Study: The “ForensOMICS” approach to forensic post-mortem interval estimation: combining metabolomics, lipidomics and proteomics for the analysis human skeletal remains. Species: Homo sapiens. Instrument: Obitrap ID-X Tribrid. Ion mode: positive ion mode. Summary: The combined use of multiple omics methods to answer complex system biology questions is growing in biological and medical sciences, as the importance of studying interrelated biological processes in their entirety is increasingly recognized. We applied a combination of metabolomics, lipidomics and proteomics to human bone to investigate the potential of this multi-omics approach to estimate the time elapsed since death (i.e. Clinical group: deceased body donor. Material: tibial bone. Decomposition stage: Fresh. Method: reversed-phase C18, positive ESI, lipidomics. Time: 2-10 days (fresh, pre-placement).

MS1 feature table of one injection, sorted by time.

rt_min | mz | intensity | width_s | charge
14.05 | 753.9751 | 2.8e6 | 2 | -
14.05 | 929.7461 | 2.8e6 | 4 | -
14.05 | 896.7534 | 2.8e6 | 8 | -
14.05 | 989.6811 | 2.7e6 | 3 | 2
14.05 | 869.7241 | 2.7e6 | 8 | -
14.05 | 690.9983 | 2.7e6 | 2 | -
14.05 | 612.5060 | 2.7e6 | 3 | -
14.05 | 819.5129 | 2.6e6 | 2 | 2
14.05 | 925.7110 | 2.6e6 | 7 | 1
14.05 | 775.4860 | 2.5e6 | 6 | -
14.05 | 931.6373 | 2.4e6 | 3 | 2
14.05 | 910.7226 | 2.4e6 | 7 | -
14.05 | 757.0377 | 2.4e6 | 2 | -
14.05 | 969.7385 | 2.3e6 | 5 | -
14.05 | 952.8159 | 2.2e6 | 8 | -
14.05 | 687.9357 | 2.1e6 | 3 | -
14.05 | 764.6412 | 2.1e6 | 8 | -
14.05 | 716.5535 | 2.0e6 | 3 | -
14.05 | 823.0770 | 2.0e6 | 2 | -
14.05 | 728.0005 | 1.9e6 | 3 | -
14.05 | 749.5414 | 1.8e6 | 7 | -
14.05 | 1012.1940 | 1.8e6 | 4 | -
14.05 | 552.4852 | 1.8e6 | 3 | -
14.05 | 864.0406 | 1.7e6 | 8 | -
14.05 | 584.4384 | 1.6e6 | 6 | -
14.05 | 790.6568 | 1.6e6 | 8 | -
14.05 | 867.7071 | 1.6e6 | 7 | -
14.05 | 956.7625 | 1.5e6 | 4 | -
14.05 | 496.3860 | 1.5e6 | 13 | -
14.05 | 439.3837 | 1.5e6 | 12 | -
14.05 | 780.6728 | 1.4e6 | 8 | -
14.05 | 824.6982 | 1.4e6 | 4 | -
14.05 | 848.6967 | 1.3e6 | 12 | -
14.05 | 837.5927 | 1.3e6 | 4 | -
14.05 | 716.5175 | 1.3e6 | 10 | -
14.05 | 793.7134 | 1.2e6 | 8 | -
14.05 | 825.6989 | 1.2e6 | 9 | -
14.05 | 793.5671 | 1.2e6 | 9 | -
14.07 | 897.7578 | 3.5e6 | 8 | -
14.08 | 964.7810 | 4.0e6 | 5 | 1
